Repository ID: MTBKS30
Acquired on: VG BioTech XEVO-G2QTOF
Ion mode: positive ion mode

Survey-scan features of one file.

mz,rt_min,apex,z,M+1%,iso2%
254.154,12.64,4.0e2,1,24,-
130.122,12.64,1.2e2,-,-,-
236.961,12.65,4.0e2,-,-,-
233.076,12.65,2.1e2,-,-,-
425.171,12.65,1.6e2,-,-,-
431.007,12.65,1.2e2,-,-,-
363.157,12.66,2.6e2,-,-,-
383.180,12.66,1.5e2,-,-,-
349.181,12.66,4.6e2,-,-,-
187.128,12.66,2.5e2,-,-,-
353.208,12.67,2.7e2,-,-,-
279.090,12.67,1.4e2,-,-,-
607.294,12.67,1.3e2,-,-,-
525.225,12.69,3.9e2,-,-,-
565.151,12.71,3.5e2,-,-,-
363.151,12.71,2.1e2,-,-,-
728.179,12.71,1.8e2,-,-,-
334.054,12.71,1.2e2,-,-,-
289.140,12.72,5.2e2,-,-,-
399.188,12.72,2.1e2,-,-,-
415.192,12.72,1.5e2,-,-,-
369.201,12.73,2.2e2,-,-,-
391.041,12.73,1.9e2,-,-,-
158.115,12.73,3.1e2,-,-,-
409.166,12.73,2.4e2,-,-,-
187.122,12.73,1.2e2,-,-,-
234.961,12.74,4.2e2,-,-,-
104.107,12.74,3.6e2,-,-,-
100.074,12.74,1.9e2,-,-,-
565.140,12.74,1.8e2,-,-,-
231.105,12.74,1.8e2,-,-,-
275.128,12.74,1.8e2,-,-,-
353.217,12.74,1.3e2,-,-,-
111.017,12.75,1.6e2,-,-,-
526.230,12.75,1.3e2,-,-,-
135.076,12.75,1.2e2,-,-,-
429.000,12.75,2.3e2,-,-,-
170.098,12.75,1.4e2,-,-,-
349.176,12.76,4.4e2,-,-,-
189.959,12.76,1.8e2,-,-,-
